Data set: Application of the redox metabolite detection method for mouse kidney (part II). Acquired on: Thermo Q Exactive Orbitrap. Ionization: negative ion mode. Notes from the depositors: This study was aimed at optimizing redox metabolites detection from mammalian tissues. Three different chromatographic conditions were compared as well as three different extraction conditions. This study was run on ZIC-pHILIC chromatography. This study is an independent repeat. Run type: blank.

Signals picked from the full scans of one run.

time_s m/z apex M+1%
1122 300.904 3.2e4 -
1122 116.080 3.1e4 -
1122 163.077 3.0e4 -
1122 446.823 2.4e4 -
1122 151.077 2.4e4 -
1124 111.045 4.0e4 -
1124 114.020 3.5e4 -
1124 234.158 2.7e4 -
1124 199.098 2.7e4 -
1124 178.095 2.6e4 -
1124 96.988 2.5e4 -
1124 182.010 2.5e4 -
1125 99.009 4.3e4 -
1125 253.217 2.7e4 -
1125 93.019 2.4e4 -
1127 96.985 4.1e4 -
1127 297.153 2.9e4 -
1127 156.955 2.8e4 -
1128 185.118 3.1e4 -
1128 200.174 3.1e4 -
1128 369.855 2.9e4 -
1128 208.954 2.7e4 -
1130 359.867 4.0e4 -
1130 150.002 3.5e4 -
1130 197.987 3.4e4 -
1130 187.098 3.3e4 -
1130 121.041 3.3e4 -
1130 85.013 3.0e4 -
1130 128.997 2.9e4 -
1130 158.909 2.8e4 -
1130 109.041 2.7e4 -
1130 339.871 2.4e4 -
1131 141.092 4.1e4 -
1131 378.858 3.4e4 -
1131 72.970 2.6e4 -
1131 476.807 2.5e4 -
1133 276.932 3.6e4 -
1133 197.958 3.3e4 -
1133 432.899 2.9e4 -
1133 426.832 2.8e4 -
1133 148.962 2.4e4 -
1134 166.023 4.1e4 -
1134 117.056 3.7e4 -
1134 247.931 2.8e4 -
1134 161.009 2.7e4 -
1134 296.909 2.7e4 -
1134 99.926 2.7e4 -
1134 179.056 2.5e4 -
1134 293.891 2.4e4 -
1136 235.904 3.0e4 -
1136 332.909 2.5e4 -
1136 319.884 2.4e4 -
1137 114.952 2.8e4 -
1139 86.025 3.9e4 -
1139 221.155 3.2e4 -
1139 356.875 3.1e4 -
1139 290.888 2.8e4 -
1139 156.952 2.5e4 -
1139 266.901 2.5e4 -
1139 105.056 2.4e4 -
1139 322.863 2.4e4 -
1140 235.953 5.4e4 -
1140 320.866 3.1e4 -
1142 128.997 4.0e4 -
1142 116.080 3.8e4 -
1142 154.087 3.3e4 -
1142 282.911 3.0e4 -
1142 72.970 2.8e4 -
1142 476.807 2.8e4 -
1142 188.954 2.7e4 -
1142 111.020 2.5e4 -
1143 131.071 3.4e4 -
1143 280.207 2.7e4 -
1143 237.871 2.4e4 -
1145 542.791 2.9e4 -
1145 169.135 2.9e4 -
1145 438.836 2.8e4 -
1146 99.045 3.7e4 -
1146 240.887 3.1e4 -
1146 429.837 3.0e4 -
1146 156.954 2.7e4 -
1146 522.806 2.5e4 -
1146 221.155 2.4e4 -
1148 213.186 3.6e4 -
1148 88.040 3.5e4 -
1148 234.933 3.3e4 -
1148 194.940 3.1e4 -
1148 197.987 3.0e4 -
1148 116.080 2.9e4 -
1148 182.010 2.7e4 -
1148 159.066 2.7e4 -
1149 133.066 3.1e4 -
1149 189.943 2.8e4 -
1149 258.909 2.4e4 -
1151 109.041 4.5e4 -
1151 137.036 4.3e4 -
1151 311.891 4.3e4 -
1151 299.888 4.3e4 -
1151 96.985 4.2e4 -
1151 238.889 4.0e4 -
